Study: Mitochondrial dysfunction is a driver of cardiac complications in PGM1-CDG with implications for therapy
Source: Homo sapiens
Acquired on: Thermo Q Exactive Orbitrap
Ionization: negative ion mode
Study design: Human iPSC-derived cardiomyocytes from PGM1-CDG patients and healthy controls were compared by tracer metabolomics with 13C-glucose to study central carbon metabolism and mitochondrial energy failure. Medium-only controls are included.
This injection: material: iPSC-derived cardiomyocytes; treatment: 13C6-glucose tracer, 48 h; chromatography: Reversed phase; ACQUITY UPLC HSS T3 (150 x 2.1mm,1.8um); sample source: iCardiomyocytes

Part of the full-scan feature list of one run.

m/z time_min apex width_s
429.334 29.90 1.7e6 11
129.056 29.91 2.3e6 18
347.270 29.91 8.0e5 12
462.152 29.91 6.6e5 38
463.149 29.91 5.1e5 40
227.213 29.92 6.9e5 14
297.254 29.93 1.3e6 13
441.297 29.94 1.1e6 11
269.212 29.94 4.9e5 10
421.380 29.95 2.5e6 16
433.307 29.95 1.9e6 11
337.205 29.95 6.1e5 10
500.371 29.95 5.0e5 17
424.343 29.96 1.6e6 17
397.307 29.97 2.4e6 14
337.286 29.97 1.3e6 16
424.307 29.97 9.3e5 17
371.291 29.99 2.5e6 11
335.270 29.99 1.1e6 17
297.243 30.01 1.1e6 16
362.269 30.02 6.3e5 26
550.460 30.03 1.2e6 10
453.370 30.03 1.1e6 18
391.332 30.03 4.7e5 18
485.360 30.03 1.2e6 14
130.944 30.04 1.1e7 4
339.199 30.05 1.3e7 12
483.345 30.05 1.2e6 22
505.302 30.06 2.2e6 9
531.318 30.06 6.2e5 10
461.152 30.07 3.7e6 61
380.280 30.08 1.1e7 9
401.131 30.08 1.7e6 44
413.338 30.08 1.3e6 13
320.259 30.08 9.9e5 11
366.265 30.08 6.1e5 13
356.235 30.08 5.8e5 9
376.270 30.09 2.8e6 13
271.228 30.10 3.0e6 14
368.280 30.10 1.3e6 12
353.317 30.10 5.6e5 12
467.350 30.11 1.2e6 32
653.302 30.12 6.8e5 9
272.223 30.13 2.5e6 10
484.376 30.13 5.7e5 12
342.264 30.14 1.2e6 9
299.234 30.15 4.1e6 9
369.276 30.15 2.0e6 12
429.297 30.15 1.2e6 13
455.328 30.16 6.8e5 12
238.343 30.17 2.4e6 2
225.186 30.18 7.6e5 16
465.407 30.19 5.0e5 13
238.343 30.20 4.5e6 6
405.287 30.20 1.8e6 9
299.259 30.20 1.4e6 17
130.944 30.21 1.1e7 6
142.124 30.21 4.3e6 12
197.155 30.21 1.9e6 9
376.262 30.21 1.4e6 6
237.337 30.21 1.1e6 10
386.291 30.21 9.6e5 12
249.337 30.21 9.3e5 12
405.312 30.21 6.9e5 12
340.285 30.21 6.2e5 8
339.253 30.21 5.1e5 23
283.239 30.22 4.4e6 13
250.343 30.22 3.8e6 13
365.281 30.22 1.9e6 11
481.329 30.23 1.2e6 11
393.312 30.24 2.1e6 12
493.329 30.24 6.7e5 12
388.285 30.24 5.3e5 12
487.355 30.25 5.7e5 24
442.292 30.27 5.3e5 12
382.271 30.27 4.9e5 11
319.227 30.28 1.4e6 12
411.286 30.28 8.7e5 14
213.186 30.29 9.8e5 21
345.194 30.29 6.5e5 10
284.223 30.29 5.8e6 10
441.370 30.29 7.2e5 16
426.370 30.29 5.6e5 37
416.302 30.30 1.8e6 19
431.313 30.30 1.4e6 12
371.291 30.30 1.2e6 13
351.253 30.30 6.4e5 9
406.296 30.30 6.0e5 17
130.944 30.32 1.1e7 6
114.093 30.33 2.3e6 16
391.274 30.33 1.2e6 22
428.350 30.34 4.0e6 11
368.328 30.34 2.2e6 10
196.171 30.34 2.2e6 16
96.960 30.36 7.2e5 3
354.264 30.39 6.2e6 11
468.381 30.39 7.3e5 11
481.402 30.39 6.0e5 15
408.360 30.39 5.8e5 11
417.333 30.40 1.3e6 20
381.276 30.40 5.6e5 12
141.017 30.41 7.3e6 31
397.307 30.41 1.3e6 20
415.354 30.42 1.3e6 28
401.302 30.45 1.4e6 57
159.122 30.45 1.1e6 36
471.381 30.45 7.4e5 26
564.476 30.45 4.7e5 14
115.921 30.46 1.4e7 7
415.318 30.46 1.2e7 23
427.318 30.46 5.2e6 14
304.228 30.46 1.2e6 16
139.077 30.46 1.2e6 17
403.273 30.46 7.8e5 14
227.213 30.47 6.9e6 14
486.392 30.47 7.5e5 39
512.408 30.47 5.2e5 17
158.119 30.49 1.3e7 37
496.413 30.50 2.5e6 14
248.202 30.51 2.4e6 10
413.375 30.52 4.8e6 13
240.233 30.52 8.5e5 10
251.202 30.54 3.0e6 12
335.270 30.54 1.2e6 11
272.223 30.54 1.1e6 10
434.303 30.54 6.6e5 17
470.369 30.54 4.9e5 18
463.318 30.55 1.6e6 12
403.297 30.55 9.4e5 12
425.338 30.55 7.9e5 32
501.355 30.57 8.9e5 16
113.022 30.58 1.6e6 221
469.365 30.58 1.6e6 19
340.285 30.58 5.3e5 13
421.307 30.60 2.3e6 14
526.460 30.63 1.2e6 19
409.343 30.63 7.8e5 21
423.359 30.63 7.0e5 7
253.365 30.64 3.5e6 2
484.384 30.65 7.0e5 13
486.428 30.65 5.5e5 12
213.079 30.66 6.1e6 216
378.337 30.66 4.6e6 7
424.343 30.66 7.3e5 10
172.098 30.67 3.1e6 14
252.358 30.67 2.6e6 2
212.166 30.67 2.1e6 17
369.275 30.68 1.6e6 12
338.270 30.68 9.9e5 6
125.097 30.70 4.7e5 15
414.314 30.71 9.9e5 14
489.278 30.72 1.8e6 14
499.339 30.72 8.5e5 5
599.321 30.72 6.0e5 8
602.331 30.72 5.6e5 8
401.338 30.74 9.8e5 8
403.318 30.74 8.2e5 43
251.352 30.76 1.5e7 3
210.150 30.77 7.4e6 130
250.346 30.77 4.2e6 3
253.821 30.77 8.0e5 2
483.539 30.77 6.8e5 8
593.649 30.77 6.1e5 6
213.075 30.77 5.8e5 268
280.158 30.77 5.1e5 27
130.944 30.78 1.4e7 17
254.362 30.78 6.7e6 8
587.650 30.78 5.5e6 15
633.716 30.78 5.2e6 9
413.497 30.78 4.3e6 15
336.374 30.78 4.1e6 18
585.640 30.78 4.0e6 15
254.359 30.78 3.8e6 5
483.381 30.78 2.2e6 16
364.374 30.78 2.2e6 14
632.710 30.78 1.7e6 8
678.738 30.78 1.6e6 6
759.664 30.78 1.5e6 13
530.371 30.78 8.9e5 9
255.556 30.78 8.4e5 3
290.347 30.78 8.2e5 13
612.691 30.78 7.3e5 5
596.696 30.78 6.2e5 11
677.731 30.78 5.7e5 7
214.081 30.78 5.5e5 6
459.336 30.78 4.7e5 10
287.369 30.78 2.7e6 13
255.367 30.78 2.6e6 9
412.491 30.78 1.8e6 14
301.379 30.78 1.2e6 4
725.726 30.78 9.2e5 9
664.722 30.78 9.0e5 10
239.060 30.78 7.7e5 10
682.768 30.78 5.9e5 4
393.294 30.78 5.2e5 7
89.025 30.79 2.8e6 2
376.321 30.79 1.1e6 14
98.025 30.79 8.2e5 6
112.052 30.79 7.9e5 5
200.129 30.79 6.3e5 4
